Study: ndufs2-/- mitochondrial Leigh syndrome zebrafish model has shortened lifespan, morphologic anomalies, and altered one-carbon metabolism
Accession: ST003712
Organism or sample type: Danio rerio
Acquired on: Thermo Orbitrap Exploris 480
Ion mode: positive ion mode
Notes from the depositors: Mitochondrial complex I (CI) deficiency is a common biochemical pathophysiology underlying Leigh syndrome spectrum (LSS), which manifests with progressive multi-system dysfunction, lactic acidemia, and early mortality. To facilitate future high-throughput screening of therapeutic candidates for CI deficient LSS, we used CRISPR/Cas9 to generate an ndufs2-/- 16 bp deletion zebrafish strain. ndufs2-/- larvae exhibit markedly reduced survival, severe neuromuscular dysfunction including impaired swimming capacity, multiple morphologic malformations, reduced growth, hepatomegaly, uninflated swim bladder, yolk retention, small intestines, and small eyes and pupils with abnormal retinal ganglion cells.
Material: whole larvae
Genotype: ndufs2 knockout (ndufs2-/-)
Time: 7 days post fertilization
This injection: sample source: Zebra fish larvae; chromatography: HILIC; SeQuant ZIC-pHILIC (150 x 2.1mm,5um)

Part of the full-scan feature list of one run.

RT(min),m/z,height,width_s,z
7.77,147.077,2.5e8,6,1
7.77,104.071,1.5e7,6,-
7.77,169.059,2.5e6,6,-
7.80,130.050,8.5e7,7,1
7.80,104.071,3.1e7,4,-
7.80,148.080,1.5e7,11,1
7.80,90.055,1.1e7,14,-
7.80,114.066,8.5e6,9,-
7.80,86.060,5.2e6,4,-
7.80,131.053,5.2e6,10,1
7.80,105.111,5.0e6,11,1
7.80,177.124,3.1e6,4,-
7.80,101.071,2.5e6,11,1
7.82,147.077,2.4e8,7,1
7.82,104.071,4.8e7,6,-
7.82,84.044,1.2e7,9,1
7.82,87.044,1.1e7,6,1
7.82,118.086,8.4e6,9,-
7.82,176.103,4.7e6,13,1
7.84,664.117,4.7e7,11,1
7.84,169.059,2.6e6,11,-
7.87,130.050,8.6e7,13,-
7.87,104.071,7.4e7,4,1
7.87,122.081,2.7e7,6,-
7.87,86.060,1.2e7,11,1
7.87,686.099,2.1e6,11,1
7.89,132.077,4.3e7,10,-
7.89,229.119,2.0e6,11,1
7.91,104.107,7.7e7,6,-
7.91,104.071,6.1e7,4,1
7.91,177.124,1.0e7,13,1
7.91,148.080,4.1e6,6,-
7.94,133.061,1.3e7,9,1
7.94,118.086,1.1e7,21,-
7.96,104.107,8.3e7,9,-
7.96,118.061,7.5e6,10,1
7.99,261.108,9.7e6,11,1
7.99,246.145,2.1e6,11,1
8.01,104.107,5.6e7,27,-
8.01,156.077,4.2e7,16,-
8.01,401.107,4.3e6,10,1
8.01,810.134,2.2e6,14,1
8.03,106.050,1.0e7,6,-
8.03,184.074,8.5e6,4,-
8.03,175.072,3.5e6,4,-
8.03,198.088,2.9e6,17,-
8.06,122.081,3.1e7,23,-
8.06,202.065,2.0e7,11,1
8.06,348.071,1.4e7,10,1
8.06,330.074,6.8e6,9,1
8.06,666.133,6.4e6,13,1
8.06,346.048,3.5e6,13,1
8.10,184.074,9.0e7,4,-
8.10,175.072,6.4e7,6,1
8.10,308.092,5.6e7,10,1
8.10,106.050,1.8e7,9,1
8.13,216.063,5.1e6,10,1
8.13,157.061,3.5e6,11,1
8.13,303.130,2.0e6,9,1
8.15,175.072,1.0e8,7,1
8.15,149.064,9.3e6,4,1
8.15,262.051,5.4e6,7,-
8.15,358.138,2.2e6,9,1
8.18,367.140,1.8e7,7,1
8.18,102.055,1.0e7,6,1
8.18,176.103,8.7e6,7,1
8.18,159.077,3.7e6,13,1
8.20,148.061,3.0e8,7,1
8.20,130.050,4.0e7,6,1
8.20,84.044,1.8e7,7,1
8.22,184.074,2.2e8,13,1
8.22,130.050,4.2e7,10,1
8.22,149.064,1.7e7,9,1
8.22,185.077,1.2e7,13,1
8.22,162.076,6.0e6,4,-
8.22,245.114,3.3e6,13,1
8.22,1077.182,2.1e6,7,-
8.22,1077.091,2.0e6,6,-
8.25,148.061,3.1e8,11,1
8.25,156.077,2.2e7,11,-
8.25,222.030,6.1e6,10,1
8.25,206.056,6.1e6,13,1
8.27,122.081,2.0e7,7,-
8.27,90.055,3.2e6,11,-
8.29,156.077,2.2e7,23,-
8.29,177.062,8.1e6,4,-
8.29,315.167,6.2e6,9,1
8.29,144.066,3.5e6,9,1
8.29,198.088,2.9e6,56,-
8.32,162.076,3.0e7,7,1
8.32,199.044,1.2e7,4,-
8.32,134.045,1.1e7,6,1
8.32,336.141,2.4e6,10,1
8.34,122.081,2.2e7,7,-
8.34,116.071,2.6e6,100,1
8.37,375.099,2.1e6,10,1
8.39,199.044,2.2e7,9,1
8.39,215.018,9.1e6,11,1
8.39,489.115,7.7e6,7,1
8.39,134.056,3.6e6,9,-
